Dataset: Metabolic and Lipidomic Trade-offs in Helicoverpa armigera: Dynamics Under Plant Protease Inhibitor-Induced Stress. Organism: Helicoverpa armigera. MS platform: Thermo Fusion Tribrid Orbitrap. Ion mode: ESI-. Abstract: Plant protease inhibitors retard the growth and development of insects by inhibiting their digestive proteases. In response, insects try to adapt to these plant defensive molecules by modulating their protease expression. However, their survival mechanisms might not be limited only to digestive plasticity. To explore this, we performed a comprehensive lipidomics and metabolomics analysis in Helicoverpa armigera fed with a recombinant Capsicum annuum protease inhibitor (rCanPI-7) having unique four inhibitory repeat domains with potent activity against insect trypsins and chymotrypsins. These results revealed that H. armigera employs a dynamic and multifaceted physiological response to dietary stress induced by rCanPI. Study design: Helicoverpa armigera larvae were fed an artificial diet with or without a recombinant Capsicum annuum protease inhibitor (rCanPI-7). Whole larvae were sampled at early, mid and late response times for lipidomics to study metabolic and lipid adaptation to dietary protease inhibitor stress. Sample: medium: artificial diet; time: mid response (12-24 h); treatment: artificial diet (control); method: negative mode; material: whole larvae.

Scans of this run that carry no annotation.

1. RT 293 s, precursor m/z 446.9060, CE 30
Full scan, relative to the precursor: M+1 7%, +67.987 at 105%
(146.961,6); (174.956,100); (242.943,10)

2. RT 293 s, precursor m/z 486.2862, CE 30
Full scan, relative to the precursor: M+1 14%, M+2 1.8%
(85.884,1); (289.035,1); (333.406,1); (381.737,1); (486.286,100)

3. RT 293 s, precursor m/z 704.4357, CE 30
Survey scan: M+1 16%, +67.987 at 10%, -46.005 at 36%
(112.986,100); (277.182,9); (278.185,11); (279.187,8); (348.227,11); (437.254,10); (438.260,19); (439.262,23); (440.264,13); (658.431,84)

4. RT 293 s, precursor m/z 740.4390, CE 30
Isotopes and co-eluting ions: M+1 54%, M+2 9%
(83.025,45); (84.009,100); (327.320,27); (337.408,28); (395.068,27); (412.660,30); (699.014,29)

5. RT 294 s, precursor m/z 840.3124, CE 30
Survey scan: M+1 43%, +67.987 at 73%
(112.986,100); (148.812,20); (148.821,30); (148.829,51); (148.839,46); (148.848,27); (148.856,21); (180.973,14); (285.216,13); (382.891,14)

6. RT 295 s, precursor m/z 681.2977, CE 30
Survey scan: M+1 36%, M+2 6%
(101.078,28); (247.769,32); (379.097,29); (512.465,35); (653.301,98); (681.296,100)

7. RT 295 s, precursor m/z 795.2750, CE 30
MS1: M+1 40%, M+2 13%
(100.934,100); (115.920,3); (139.007,5); (158.975,40); (319.008,3); (430.868,3); (442.313,2); (505.858,3); (728.425,3); (760.705,2)

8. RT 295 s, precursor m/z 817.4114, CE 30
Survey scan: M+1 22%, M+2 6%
(97.066,9); (100.934,100); (101.933,36); (102.932,23); (158.976,41); (159.975,18); (243.295,9); (424.362,9); (475.991,10); (733.353,9)

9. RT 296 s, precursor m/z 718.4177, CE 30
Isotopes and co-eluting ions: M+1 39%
(167.807,71); (219.112,72); (322.730,73); (407.162,71); (407.198,100); (462.805,85); (529.730,79); (556.427,86); (602.478,68); (645.046,78)

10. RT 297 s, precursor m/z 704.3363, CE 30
(112.986,100); (219.871,6); (337.011,7); (348.225,7); (383.349,6); (438.258,14); (439.260,22); (440.263,15); (505.466,7); (658.430,54)

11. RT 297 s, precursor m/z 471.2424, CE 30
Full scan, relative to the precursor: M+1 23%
(112.985,7); (148.810,7); (148.818,14); (148.827,19); (148.836,22); (148.845,9); (148.854,6); (255.233,89); (286.016,5); (471.243,100)

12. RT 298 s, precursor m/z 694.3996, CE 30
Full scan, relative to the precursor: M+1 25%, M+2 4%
(102.957,8); (277.181,11); (314.290,7); (347.222,10); (348.227,14); (437.254,20); (438.258,28); (567.986,7); (656.426,100); (658.433,10)

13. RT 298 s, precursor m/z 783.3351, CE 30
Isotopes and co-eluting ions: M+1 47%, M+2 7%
(126.905,100); (238.932,4)

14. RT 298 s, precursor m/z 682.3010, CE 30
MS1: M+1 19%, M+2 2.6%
(122.847,29); (250.079,26); (492.065,26); (654.305,54); (682.300,100)

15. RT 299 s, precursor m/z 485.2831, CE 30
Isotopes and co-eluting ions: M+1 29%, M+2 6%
(485.201,1); (485.283,100); (485.366,1)

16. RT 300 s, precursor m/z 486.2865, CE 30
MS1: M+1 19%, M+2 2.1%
(78.099,1); (87.956,1); (122.974,1); (302.991,1); (344.128,1); (400.355,1); (486.286,100)

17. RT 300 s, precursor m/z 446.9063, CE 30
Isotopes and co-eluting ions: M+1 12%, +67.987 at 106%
(146.961,5); (174.956,100); (242.944,10)

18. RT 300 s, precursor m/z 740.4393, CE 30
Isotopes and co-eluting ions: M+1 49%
(84.009,100); (114.880,14); (203.924,17); (222.870,14); (245.816,16); (319.067,16); (545.470,16)

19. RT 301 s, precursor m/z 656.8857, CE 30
(112.985,23); (205.160,15); (248.961,19); (277.181,80); (278.185,62); (347.223,55); (348.226,64); (396.247,16); (437.255,63); (438.258,100)

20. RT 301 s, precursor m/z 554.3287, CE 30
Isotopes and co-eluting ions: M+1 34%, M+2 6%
(84.938,2); (100.933,2); (116.928,14); (265.127,3); (283.137,10); (327.127,100); (486.287,9)

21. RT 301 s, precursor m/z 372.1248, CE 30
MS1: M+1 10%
(84.938,6); (99.926,67); (100.934,100); (115.920,3); (116.928,49); (144.923,13); (145.930,12); (265.126,4); (283.137,18); (327.127,53)

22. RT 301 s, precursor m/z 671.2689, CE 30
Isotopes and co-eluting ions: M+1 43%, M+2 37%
(92.915,75); (104.128,74); (211.237,96); (250.124,100); (512.740,86); (642.808,89)

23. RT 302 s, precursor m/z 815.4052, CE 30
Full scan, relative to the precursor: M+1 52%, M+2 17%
(100.934,100); (158.975,49); (339.216,3)

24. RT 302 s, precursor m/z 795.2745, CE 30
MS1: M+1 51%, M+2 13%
(96.960,2); (100.934,100); (139.007,10); (158.975,40); (297.303,2); (354.038,2); (518.367,2)

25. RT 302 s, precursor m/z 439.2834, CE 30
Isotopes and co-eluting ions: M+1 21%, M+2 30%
(105.023,53); (105.940,56); (114.922,52); (166.924,100); (167.828,62); (264.011,52); (297.161,51); (299.358,53); (345.810,55)

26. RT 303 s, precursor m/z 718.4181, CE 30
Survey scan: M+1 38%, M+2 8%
(111.074,82); (143.818,83); (192.835,89); (220.194,92); (265.742,96); (315.869,83); (353.297,84); (499.201,100); (574.826,92)

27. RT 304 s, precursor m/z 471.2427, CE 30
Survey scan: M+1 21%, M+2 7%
(112.985,15); (154.178,7); (249.181,7); (255.233,100); (260.707,7); (364.073,7); (391.284,7); (405.983,7); (471.242,98)

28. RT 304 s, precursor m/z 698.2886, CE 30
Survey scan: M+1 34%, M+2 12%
(174.956,100); (200.967,92); (201.179,84); (238.298,78); (288.737,89); (305.316,85); (390.148,80); (407.412,75); (481.970,74); (526.586,73)

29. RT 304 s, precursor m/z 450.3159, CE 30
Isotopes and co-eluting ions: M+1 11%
(78.419,27); (84.796,28); (100.162,31); (141.296,26); (154.408,25); (158.635,24); (173.490,100); (211.954,30); (221.842,41)

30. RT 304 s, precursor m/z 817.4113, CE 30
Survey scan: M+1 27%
(100.934,100); (101.933,46); (102.932,29); (148.818,42); (148.828,83); (148.837,82); (148.847,37); (158.975,52); (159.975,27); (445.788,24)

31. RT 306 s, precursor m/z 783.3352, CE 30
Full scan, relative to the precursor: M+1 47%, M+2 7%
(102.956,5); (108.973,4); (126.905,100); (178.998,4); (238.932,7); (252.754,4); (306.918,4); (599.713,4); (605.378,4); (751.549,4)

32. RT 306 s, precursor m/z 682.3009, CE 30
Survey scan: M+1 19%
(140.080,92); (215.901,85); (245.841,85); (287.793,89); (324.294,90); (368.746,91); (396.976,86); (461.362,93); (538.735,100)

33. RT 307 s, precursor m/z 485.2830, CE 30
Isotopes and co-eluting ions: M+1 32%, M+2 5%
(173.486,2); (485.283,100)

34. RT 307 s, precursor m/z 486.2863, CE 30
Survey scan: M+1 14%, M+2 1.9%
(75.039,1); (83.915,1); (129.976,1); (315.135,1); (320.842,1); (388.738,1); (486.286,100)

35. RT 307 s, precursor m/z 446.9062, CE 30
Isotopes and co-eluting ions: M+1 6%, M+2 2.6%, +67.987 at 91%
(146.961,4); (174.956,100); (242.944,10); (378.302,3)

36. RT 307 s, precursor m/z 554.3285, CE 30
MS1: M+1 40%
(100.933,3); (116.928,15); (283.137,12); (309.116,2); (327.127,100); (407.332,2); (451.968,2); (486.286,8)

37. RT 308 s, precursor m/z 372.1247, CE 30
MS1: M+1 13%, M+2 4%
(84.938,6); (99.926,61); (100.934,100); (101.941,8); (116.928,48); (144.923,16); (145.930,12); (265.127,6); (283.137,17); (327.127,55)

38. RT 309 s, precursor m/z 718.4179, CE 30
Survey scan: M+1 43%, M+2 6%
(199.094,82); (207.991,84); (212.209,100); (245.296,83); (369.881,92)

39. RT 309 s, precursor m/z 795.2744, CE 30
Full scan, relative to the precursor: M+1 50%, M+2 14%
(100.934,100); (139.007,5); (158.976,45); (169.112,4); (226.105,5); (306.351,5); (400.682,5); (408.954,5)

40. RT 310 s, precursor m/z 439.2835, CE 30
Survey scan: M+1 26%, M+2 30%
(148.809,22); (148.815,34); (148.821,33); (148.826,24); (148.832,100); (148.839,38); (148.844,30); (148.850,31); (148.856,19); (166.924,38)

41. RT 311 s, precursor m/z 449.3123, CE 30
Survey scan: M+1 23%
(168.216,43); (174.956,91); (244.898,100); (299.823,48); (323.156,47); (327.078,53); (332.935,50)

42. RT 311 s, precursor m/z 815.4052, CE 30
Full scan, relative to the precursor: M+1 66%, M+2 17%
(100.934,100); (118.084,4); (158.975,55); (173.115,4); (182.034,5); (393.332,4); (588.213,5)

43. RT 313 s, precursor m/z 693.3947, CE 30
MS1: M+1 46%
(85.975,21); (123.888,24); (144.835,24); (179.066,23); (420.379,26); (437.255,48); (463.665,24); (587.093,21); (655.419,100); (657.428,36)

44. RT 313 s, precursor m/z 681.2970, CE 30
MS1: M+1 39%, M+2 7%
(124.085,67); (141.861,65); (268.873,70); (408.382,83); (517.415,72); (651.650,100)

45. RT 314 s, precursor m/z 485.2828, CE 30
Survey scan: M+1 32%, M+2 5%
(173.490,2); (485.283,100)

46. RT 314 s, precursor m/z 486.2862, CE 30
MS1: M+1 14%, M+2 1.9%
(93.939,1); (129.976,1); (267.954,1); (478.442,1); (486.286,100)

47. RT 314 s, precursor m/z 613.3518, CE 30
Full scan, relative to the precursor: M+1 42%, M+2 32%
(116.993,88); (130.127,83); (165.984,85); (199.026,86); (584.859,100)

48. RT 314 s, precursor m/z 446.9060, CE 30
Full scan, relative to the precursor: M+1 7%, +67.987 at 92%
(146.961,5); (174.956,100); (242.944,10)

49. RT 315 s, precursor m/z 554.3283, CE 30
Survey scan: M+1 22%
(116.929,18); (129.976,19); (148.813,22); (148.821,42); (148.829,60); (148.838,60); (148.846,43); (148.854,30); (327.127,100); (486.287,20)

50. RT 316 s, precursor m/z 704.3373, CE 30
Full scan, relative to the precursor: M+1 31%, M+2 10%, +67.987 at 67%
(112.986,100); (131.954,6); (175.159,6); (241.794,7); (254.222,7); (274.110,7); (275.039,7); (406.680,8); (426.306,7)

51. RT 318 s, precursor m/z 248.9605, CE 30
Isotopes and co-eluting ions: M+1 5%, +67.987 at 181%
(80.447,3); (103.811,3); (112.985,100); (113.050,3); (173.490,16); (205.428,3); (224.066,3)

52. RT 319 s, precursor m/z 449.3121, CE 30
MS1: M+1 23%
(148.810,22); (148.818,53); (148.826,51); (148.835,100); (148.843,55); (148.851,37); (148.859,24); (176.960,23); (244.898,20); (374.977,21)

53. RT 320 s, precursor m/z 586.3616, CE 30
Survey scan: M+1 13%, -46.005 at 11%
(130.033,9); (146.082,16); (147.060,5); (217.119,16); (259.113,6); (277.123,100); (278.126,54); (279.233,11); (280.236,14); (350.290,5)

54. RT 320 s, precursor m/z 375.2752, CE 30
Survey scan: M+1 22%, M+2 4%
(78.959,5); (102.957,100); (111.010,4); (112.985,17); (152.185,4); (230.894,4); (266.309,4); (335.011,4); (339.117,4)

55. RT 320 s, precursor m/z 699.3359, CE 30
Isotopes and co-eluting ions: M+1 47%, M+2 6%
(100.934,100); (155.110,3); (158.975,59); (200.809,3); (261.726,4); (361.401,3); (390.094,4); (582.265,3); (609.484,3); (610.755,3)

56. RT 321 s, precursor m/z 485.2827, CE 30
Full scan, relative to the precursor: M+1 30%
(96.918,1); (109.014,1); (112.985,1); (156.895,1); (159.201,1); (178.887,1); (182.915,1); (211.757,1); (297.243,1); (485.283,100)

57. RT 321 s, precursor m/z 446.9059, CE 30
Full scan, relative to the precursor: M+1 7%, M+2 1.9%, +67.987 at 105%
(146.961,7); (174.956,100); (242.944,9)

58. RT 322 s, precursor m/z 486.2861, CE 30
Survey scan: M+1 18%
(76.879,2); (86.945,2); (86.949,2); (176.882,2); (258.138,2); (266.026,2); (298.235,2); (374.370,2); (408.486,2); (486.286,100)

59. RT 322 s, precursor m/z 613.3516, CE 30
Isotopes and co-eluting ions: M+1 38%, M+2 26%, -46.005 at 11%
(164.148,97); (164.944,92); (214.896,92); (268.068,98); (330.995,99); (341.691,99); (392.944,97); (600.189,100)

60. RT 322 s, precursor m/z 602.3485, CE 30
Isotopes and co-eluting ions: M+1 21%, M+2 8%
(148.813,39); (148.821,55); (148.830,100); (148.839,73); (148.847,48); (148.855,29); (148.863,22); (148.887,21); (215.210,25); (495.682,23)
